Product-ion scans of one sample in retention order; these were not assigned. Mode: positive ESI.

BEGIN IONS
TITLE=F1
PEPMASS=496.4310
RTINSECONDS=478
85.1025 27
89.0616 55
133.0876 100
283.1828 47
383.1419 37
439.2088 54
493.3347 26
END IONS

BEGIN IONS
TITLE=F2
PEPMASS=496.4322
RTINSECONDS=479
109.1023 31
133.0889 68
153.0959 47
283.1862 34
439.2023 61
493.3356 100
END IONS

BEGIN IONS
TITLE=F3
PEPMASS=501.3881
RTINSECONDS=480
121.0674 1
133.0881 1
261.1125 1
337.1764 1
397.1750 1
415.1951 3
433.2054 3
434.2026 1
451.2154 3
498.3762 2
499.3867 59
501.3872 100
END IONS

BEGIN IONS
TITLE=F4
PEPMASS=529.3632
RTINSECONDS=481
165.0949 13
313.2220 15
527.3850 37
529.3661 100
END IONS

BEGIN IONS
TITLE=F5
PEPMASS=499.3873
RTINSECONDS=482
133.0849 3
261.1128 2
315.1876 2
385.1606 2
415.1913 6
433.2080 6
441.2210 7
442.2302 2
451.2120 4
496.2645 3
496.3539 1
497.2838 12
497.3691 32
499.3851 100
END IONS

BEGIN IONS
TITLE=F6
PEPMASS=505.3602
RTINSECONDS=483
397.1776 2
415.1924 4
416.2104 2
433.2064 5
451.2124 4
502.3904 29
503.3899 6
505.3597 100
END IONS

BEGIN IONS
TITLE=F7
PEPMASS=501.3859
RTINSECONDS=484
386.1521 1
398.1826 1
415.1933 3
416.1971 1
433.1987 4
434.2045 1
442.2223 1
443.2208 1
451.2207 3
498.2906 3
498.3741 4
499.2907 3
499.3864 52
501.3877 100
END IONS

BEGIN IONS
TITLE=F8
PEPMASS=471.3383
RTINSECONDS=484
145.0922 5
185.0115 5
469.3350 21
471.3413 100
END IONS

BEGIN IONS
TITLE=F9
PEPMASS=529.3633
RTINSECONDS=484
151.1399 33
313.2200 93
363.2232 60
387.2596 34
397.2804 59
429.2760 35
445.3076 65
527.3820 100
END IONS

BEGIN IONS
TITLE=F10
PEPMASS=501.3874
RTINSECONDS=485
397.1832 1
415.1912 2
433.1998 5
442.2340 1
451.2141 1
498.2890 3
498.3667 3
499.2475 1
499.3858 42
501.3875 100
END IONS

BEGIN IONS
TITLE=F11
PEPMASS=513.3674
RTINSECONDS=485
331.2221 7
371.1862 7
371.2719 10
397.2798 100
398.2861 19
411.3085 7
413.2802 6
415.2935 15
437.3155 10
439.2915 21
455.3218 23
456.3274 10
483.3544 11
497.3703 6
511.3536 33
513.3671 84
END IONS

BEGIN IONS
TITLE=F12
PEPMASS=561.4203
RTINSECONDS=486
117.0915 8
559.3914 100
END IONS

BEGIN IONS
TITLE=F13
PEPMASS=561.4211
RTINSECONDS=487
117.0934 8
207.1414 10
251.1319 4
261.1153 4
558.3708 4
558.4301 5
559.3146 7
559.3945 100
END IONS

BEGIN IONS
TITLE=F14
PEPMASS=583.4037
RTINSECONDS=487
267.1650 4
385.1781 3
558.0208 3
580.4122 5
581.2917 3
581.3928 2
583.4046 100
END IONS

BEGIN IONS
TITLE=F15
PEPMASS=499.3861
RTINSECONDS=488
133.0900 2
269.1452 3
329.0941 2
385.1588 9
386.1632 2
415.1938 5
433.2001 4
441.1698 2
441.2162 17
442.2234 4
451.2168 3
465.3484 2
496.3654 2
497.2827 35
497.3701 29
499.3864 100
END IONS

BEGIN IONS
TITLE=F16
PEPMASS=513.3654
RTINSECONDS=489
279.1597 14
397.2783 89
398.2758 17
415.2913 12
439.2985 10
455.3220 32
457.3245 10
511.3488 81
511.8492 13
513.3631 100
END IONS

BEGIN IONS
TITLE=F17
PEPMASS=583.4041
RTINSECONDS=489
89.0613 3
133.0889 8
144.0796 3
177.1128 3
333.2021 3
337.1131 3
558.0229 3
581.3210 4
581.4059 3
583.4042 100
END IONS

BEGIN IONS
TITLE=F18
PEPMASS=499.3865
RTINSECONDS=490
269.1459 2
385.1602 3
415.1935 4
433.2039 6
441.2212 12
442.2264 4
451.2059 4
467.3576 4
468.3611 2
496.3546 2
497.2395 5
497.2837 34
497.3702 47
499.3871 100
END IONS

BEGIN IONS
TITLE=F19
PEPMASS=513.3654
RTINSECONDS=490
244.0595 11
335.2261 13
371.2641 12
397.2785 82
398.2859 22
412.3019 11
415.2906 11
439.2897 20
455.3237 38
456.3221 11
481.3449 17
511.3417 100
511.8475 43
513.3659 90
END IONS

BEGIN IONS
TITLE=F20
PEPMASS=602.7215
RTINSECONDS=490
144.0804 6
177.0334 6
179.0719 25
259.0389 30
287.1094 7
315.1032 100
316.1087 16
365.1446 12
443.1892 7
445.2028 7
471.1837 25
472.1947 8
499.2511 38
500.2532 6
501.2692 15
527.2517 53
528.2531 14
545.2603 50
546.2647 10
599.4568 48
600.4623 33
602.7200 66
END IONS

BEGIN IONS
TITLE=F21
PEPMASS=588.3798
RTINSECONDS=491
89.0606 5
133.0894 9
144.0797 6
175.0782 3
177.1141 4
188.1046 5
333.1983 4
375.2083 3
377.2210 4
411.3741 7
585.4484 7
586.0428 4
586.3726 26
586.7092 4
586.8705 15
588.3791 100
END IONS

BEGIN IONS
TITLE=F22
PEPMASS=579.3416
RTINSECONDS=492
152.9973 7
162.9823 7
180.9937 49
191.0149 3
199.0044 9
216.9946 8
219.0101 8
235.0051 34
236.0079 2
237.0576 7
244.9897 18
263.0010 100
264.0034 9
275.0733 3
281.0097 4
291.0685 4
293.1211 3
319.0645 13
337.0754 3
375.1293 6
393.1388 5
449.2036 8
END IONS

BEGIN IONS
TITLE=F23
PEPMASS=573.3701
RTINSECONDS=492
117.0939 5
133.0875 9
144.0802 11
166.0917 7
177.1140 10
210.1200 5
261.1154 9
337.1093 16
365.1471 10
421.2457 5
570.4205 6
571.3707 10
571.4229 12
571.6915 15
573.3689 100
END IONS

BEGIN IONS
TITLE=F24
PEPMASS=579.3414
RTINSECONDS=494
152.9982 7
162.9828 6
180.9934 42
191.0156 3
199.0050 9
216.9940 7
219.0101 8
235.0052 32
236.0069 3
237.0572 9
244.9906 19
263.0008 100
264.0040 9
281.0123 5
291.0681 3
293.1209 3
319.0658 12
337.0758 3
347.1343 3
375.1278 5
393.1399 5
449.2034 7
END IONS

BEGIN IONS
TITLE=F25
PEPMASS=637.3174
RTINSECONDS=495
147.1195 5
189.1699 1
227.0536 1
239.0534 3
295.1176 2
325.2073 2
337.0305 22
337.1137 1
338.0354 4
393.0941 29
394.0993 6
395.1035 1
449.1627 1
469.1263 6
470.1299 1
525.1904 30
526.1953 7
527.1980 1
581.2542 100
582.2587 32
583.2635 5
637.3176 40
END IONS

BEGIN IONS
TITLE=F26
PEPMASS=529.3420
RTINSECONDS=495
89.0606 8
133.0791 6
166.0944 4
177.1179 5
377.2299 5
397.2805 5
431.2817 5
525.3050 5
527.3316 18
527.3959 11
527.6691 12
529.3429 100
END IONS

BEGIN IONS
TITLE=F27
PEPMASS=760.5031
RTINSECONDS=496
89.0611 2
117.0953 1
124.0877 1
133.0875 3
144.0803 2
166.0938 2
177.1141 3
188.1065 1
210.1244 1
221.1416 1
333.1986 1
377.2187 1
421.2471 1
739.2888 1
757.4907 1
758.0180 2
758.5160 2
760.5013 100
END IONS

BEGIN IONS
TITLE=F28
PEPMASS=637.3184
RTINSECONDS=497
147.1193 8
189.1666 2
239.0508 3
260.9971 1
295.1160 3
337.0319 29
338.0341 4
355.0416 1
393.0949 40
394.0989 7
395.1024 2
449.1622 1
469.1281 6
470.1308 2
525.1906 33
526.1945 9
527.1933 1
581.2543 100
582.2570 32
583.2620 7
637.3176 33
END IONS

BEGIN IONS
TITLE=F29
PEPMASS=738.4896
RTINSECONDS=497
89.0608 2
133.0886 4
144.0792 2
166.0936 2
177.1168 2
188.1077 1
210.1203 1
333.1952 1
377.2186 1
421.2524 1
556.4688 1
735.5358 5
735.9973 1
736.5357 2
738.4871 100
END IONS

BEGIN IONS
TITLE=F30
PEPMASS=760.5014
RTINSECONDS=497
89.0608 2
124.0857 1
133.0883 6
144.0805 4
166.0921 3
177.1146 3
188.1061 2
210.1218 1
221.1427 1
333.2012 1
377.2242 1
421.2477 1
739.2891 1
745.4407 1
757.4678 1
757.9769 1
758.5054 3
760.5005 100
END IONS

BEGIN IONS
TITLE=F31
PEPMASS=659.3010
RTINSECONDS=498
169.0294 2
365.1368 2
503.2971 2
582.2608 3
583.2575 2
637.3188 2
643.4793 2
656.3929 2
657.4161 4
657.4631 14
659.3005 100
END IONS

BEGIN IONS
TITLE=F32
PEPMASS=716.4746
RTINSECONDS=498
89.0616 2
117.0921 1
133.0889 4
144.0792 2
166.0937 1
177.1150 2
188.1099 1
221.1439 1
289.1695 1
333.1950 1
377.2230 1
713.4753 1
713.9713 1
714.4841 1
716.4733 100
END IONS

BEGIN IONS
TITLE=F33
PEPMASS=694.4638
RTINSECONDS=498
89.0594 1
102.0697 1
124.0830 1
133.0875 3
144.0792 2
155.1030 1
166.0937 1
177.1152 2
188.1068 1
333.1909 1
377.2182 1
581.2535 1
637.3182 1
691.5079 7
691.9512 1
692.5115 3
694.4594 100
END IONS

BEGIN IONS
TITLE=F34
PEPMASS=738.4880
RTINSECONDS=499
89.0596 2
102.0670 1
133.0896 4
144.0798 2
166.0931 2
177.1174 2
188.1076 1
210.1196 1
221.1423 1
232.1341 1
333.1970 1
377.2291 1
556.4711 2
694.4802 1
701.4005 1
735.4031 1
735.5350 20
736.0149 2
736.4248 1
736.5389 9
736.9099 1
738.4866 100
END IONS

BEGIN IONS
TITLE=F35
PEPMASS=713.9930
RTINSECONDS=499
85.1035 14
89.0603 26
117.0895 13
131.0710 9
133.0878 100
144.0802 46
155.1004 13
166.0926 25
177.1155 65
188.1057 13
210.1202 10
221.1451 14
254.1476 9
333.1949 22
377.2218 23
399.2872 10
421.2470 16
427.3149 8
489.3502 11
710.4818 18
711.4478 23
711.4763 26
END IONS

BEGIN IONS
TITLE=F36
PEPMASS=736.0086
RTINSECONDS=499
85.1037 22
89.0625 55
101.0716 18
102.0704 17
133.0881 100
144.0779 54
166.0909 66
177.1143 55
221.1434 30
222.1454 17
333.1849 27
365.1389 20
419.2315 18
421.2481 21
650.4334 40
650.9288 29
711.4188 18
711.9348 31
732.5275 18
733.4728 24
733.5195 20
736.0024 30
END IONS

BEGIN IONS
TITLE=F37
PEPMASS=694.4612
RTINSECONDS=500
89.0610 2
133.0896 2
144.0793 2
166.0947 1
177.1164 2
210.1195 1
333.1966 1
377.2216 1
419.2324 1
581.2523 1
637.3146 1
691.3994 1
691.5091 10
691.9517 1
692.5144 4
694.4603 100
END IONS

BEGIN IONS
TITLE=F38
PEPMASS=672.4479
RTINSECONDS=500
89.0599 1
133.0888 2
144.0789 1
166.0949 1
177.1146 2
377.2207 1
669.4449 1
669.9409 1
670.4684 1
672.4471 100
END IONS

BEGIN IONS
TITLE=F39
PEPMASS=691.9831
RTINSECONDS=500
85.1041 15
89.0608 34
117.0947 11
124.0829 19
133.0882 100
134.0926 13
144.0787 66
166.0918 40
177.1151 45
188.1094 23
221.1427 24
232.1346 15
265.1714 10
333.1967 29
377.2241 24
421.2506 12
507.2865 10
689.3882 10
689.4821 16
END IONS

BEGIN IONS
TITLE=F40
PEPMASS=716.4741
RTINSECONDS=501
124.0779 1
133.0887 3
144.0794 1
166.0939 1
177.1121 2
188.1068 2
331.1852 1
333.1940 2
377.2206 2
457.3216 1
628.9177 1
650.4326 1
650.9274 1
672.9493 1
690.4099 1
713.4782 1
713.5253 1
714.0046 1
714.4199 1
714.4789 1
714.5369 1
716.4726 100
END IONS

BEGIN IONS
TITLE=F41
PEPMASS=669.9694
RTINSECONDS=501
89.0601 86
133.0886 100
144.0796 93
166.0935 56
177.1156 77
188.1060 56
221.1428 19
232.1355 18
289.1681 16
333.1985 34
365.1463 28
377.2231 32
378.2330 15
421.2476 24
666.4521 35
667.4260 27
668.4205 21
END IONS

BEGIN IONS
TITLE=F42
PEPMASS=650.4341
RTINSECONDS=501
89.0605 2
133.0879 3
144.0799 1
166.0922 1
177.1164 1
188.1078 1
333.1971 1
337.1125 6
338.1162 1
377.2227 1
647.4805 6
647.9305 1
648.4847 3
650.4324 100
END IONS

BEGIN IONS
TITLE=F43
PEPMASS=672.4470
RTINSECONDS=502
89.0607 2
133.0877 3
144.0799 2
166.0946 1
177.1161 2
188.1081 1
221.1415 1
333.1956 1
369.1867 1
377.2197 1
669.4404 1
672.4457 100
END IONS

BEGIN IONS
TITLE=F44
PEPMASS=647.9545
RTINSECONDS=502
89.0619 32
124.0814 11
133.0875 65
144.0804 46
155.1014 11
166.0937 28
177.1164 48
188.1074 33
210.1201 14
221.1420 10
289.1687 14
333.1957 11
337.1104 100
338.1126 13
377.2227 19
421.2485 13
END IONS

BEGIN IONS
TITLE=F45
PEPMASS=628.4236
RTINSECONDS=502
89.0605 1
133.0882 3
144.0802 2
166.0935 1
177.1149 2
188.1055 1
333.1945 1
377.2266 1
625.4067 1
625.9092 1
626.4204 1
628.4193 100
END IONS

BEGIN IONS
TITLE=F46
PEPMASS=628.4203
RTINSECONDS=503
89.0609 2
133.0884 3
144.0793 1
166.0931 1
177.1153 1
221.1453 1
333.1971 1
377.2232 1
625.4143 1
625.9158 1
628.4194 100
END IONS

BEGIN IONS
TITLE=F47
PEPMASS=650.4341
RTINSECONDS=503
89.0607 1
117.0927 1
133.0874 3
134.0936 1
144.0804 2
166.0947 1
177.1167 2
188.1056 1
333.1929 1
337.1118 13
338.1154 3
367.1196 1
377.2227 1
419.2334 1
421.2496 1
455.1743 1
489.3470 1
647.4833 8
648.3760 1
648.4829 2
650.4323 100
END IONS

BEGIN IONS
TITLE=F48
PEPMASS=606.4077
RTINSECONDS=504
89.0608 1
133.0897 2
144.0799 1
166.0945 1
177.1167 1
188.1082 1
377.2183 1
421.2482 1
603.4547 5
603.8995 1
604.4034 1
604.4603 2
606.4057 100
END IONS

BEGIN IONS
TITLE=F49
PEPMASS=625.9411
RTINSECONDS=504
89.0601 4
133.0872 10
144.0781 6
166.0942 4
177.1156 4
188.1067 2
210.1222 2
331.9565 3
333.1945 3
377.2237 2
455.9988 2
477.9990 3
478.9964 2
540.0118 7
541.0198 9
542.0175 2
559.0297 3
622.0399 27
622.4239 3
623.0426 100
623.4243 2
624.0436 21
END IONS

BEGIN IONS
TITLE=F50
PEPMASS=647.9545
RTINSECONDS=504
89.0599 14
125.0018 7
133.0894 28
144.0786 16
166.0924 12
177.1152 14
188.1023 8
221.1353 6
289.1622 7
333.1873 7
337.1116 100
338.1158 13
421.2489 9
471.3362 5
551.3128 5
621.4296 5
644.4023 5
645.4239 7
646.3748 5
646.4255 5
END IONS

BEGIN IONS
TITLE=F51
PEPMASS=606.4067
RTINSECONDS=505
89.0607 2
133.0877 2
144.0796 1
166.0924 1
177.1164 2
221.1440 1
333.1935 1
367.1204 1
377.2238 1
489.3531 1
603.4104 1
603.4576 4
603.9008 1
604.3896 1
604.4595 2
606.4061 100
END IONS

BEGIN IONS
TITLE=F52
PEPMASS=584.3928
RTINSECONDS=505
89.0610 1
133.0891 2
144.0777 1
177.1154 1
377.2211 1
569.3255 1
581.3846 1
581.8859 1
582.3858 1
584.3929 100
END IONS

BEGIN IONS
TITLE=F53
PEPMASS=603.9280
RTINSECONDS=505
89.0596 62
117.0936 28
133.0882 100
144.0793 81
166.0939 38
177.1154 55
188.1087 32
210.1259 22
221.1416 15
289.1719 16
315.0999 17
333.1938 39
365.1437 25
377.2209 39
421.2483 16
463.2564 15
601.3231 46
602.3281 23
END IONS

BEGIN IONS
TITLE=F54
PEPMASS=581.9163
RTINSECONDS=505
89.0612 54
133.0889 100
144.0793 41
166.0933 35
177.1153 62
188.1078 27
221.1413 18
262.9987 14
333.1959 28
377.2213 30
421.2501 19
515.3622 10
579.3994 23
END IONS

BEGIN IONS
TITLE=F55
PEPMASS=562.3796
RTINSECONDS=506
89.0606 1
133.0872 2
144.0793 1
166.0918 1
177.1162 1
207.1389 1
323.0923 1
333.1953 1
377.2202 1
401.2961 1
559.4268 4
559.8754 1
560.4324 1
562.3790 100
END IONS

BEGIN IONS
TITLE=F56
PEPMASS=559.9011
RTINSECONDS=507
89.0602 51
133.0881 100
144.0802 59
166.0932 19
177.1168 48
188.1106 17
207.1397 15
221.1436 15
289.1689 17
333.1961 32
367.1184 13
375.2054 17
377.2205 32
421.2476 25
485.3497 12
END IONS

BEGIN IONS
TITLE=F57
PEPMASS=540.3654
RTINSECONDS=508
89.0603 2
133.0867 2
144.0806 2
166.0915 1
177.1162 1
323.0912 1
333.1930 1
377.2206 1
401.2901 1
421.2463 1
427.3073 1
445.3224 1
533.3738 1
537.3610 1
537.8651 1
538.3532 1
540.3652 100
END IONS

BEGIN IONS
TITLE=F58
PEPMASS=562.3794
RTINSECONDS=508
89.0606 1
124.0823 1
125.0026 1
133.0872 2
144.0793 1
165.0862 1
166.0940 1
177.1146 1
207.1013 1
207.1401 2
251.1307 1
323.0925 1
367.1240 1
377.2193 1
401.2944 1
445.3186 1
489.3515 1
533.3685 1
559.4265 5
560.3732 1
560.4299 2
562.3784 100
END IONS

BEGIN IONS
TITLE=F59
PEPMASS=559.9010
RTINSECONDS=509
89.0602 44
133.0877 100
144.0788 29
166.0933 33
177.1166 33
188.1030 17
207.1022 31
207.1401 45
222.1500 17
251.1303 25
267.1591 15
325.2046 18
333.2011 23
377.2195 21
427.3059 14
445.3226 15
499.2011 20
535.3286 16
557.4088 17
END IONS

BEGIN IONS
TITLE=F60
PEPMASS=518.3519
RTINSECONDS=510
89.0597 3
133.0882 2
144.0800 1
177.1124 1
323.0916 1
333.1967 1
367.1195 1
377.2228 1
401.2986 1
411.1491 1
441.3260 1
445.3226 1
457.3297 1
515.3932 7
515.8406 1
516.2968 1
516.3412 2
516.4003 3
518.3520 100
END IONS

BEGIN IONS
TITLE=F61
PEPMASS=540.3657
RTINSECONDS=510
89.0604 2
125.0053 1
133.0883 4
144.0824 2
177.1171 2
323.0936 2
367.1158 2
377.2222 1
401.2966 1
402.3004 1
411.1488 1
419.2337 1
445.3204 2
489.3452 2
499.1966 1
525.3097 1
533.3754 1
537.3612 2
538.2994 1
540.3648 100
END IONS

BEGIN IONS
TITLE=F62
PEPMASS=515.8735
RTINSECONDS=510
89.0584 56
133.0881 100
144.0821 38
166.0928 21
177.1169 52
195.1040 24
221.1409 23
313.2248 20
323.0937 21
333.1974 52
377.2315 26
421.2477 28
513.3688 92
514.3663 58
END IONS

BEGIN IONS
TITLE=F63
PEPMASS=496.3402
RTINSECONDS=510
89.0628 3
133.0874 3
177.1157 3
261.1135 1
333.1918 1
377.2219 2
381.2833 1
465.3390 1
493.3274 2
494.5701 2
496.3386 100
END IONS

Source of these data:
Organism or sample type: Homo sapiens
Acquired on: maXis
Preparation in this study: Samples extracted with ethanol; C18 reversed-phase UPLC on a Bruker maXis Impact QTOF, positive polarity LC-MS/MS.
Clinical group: healthy late preterm infant
Material: skin swab
Method: C18 RP-UPLC maXis Impact positive mode
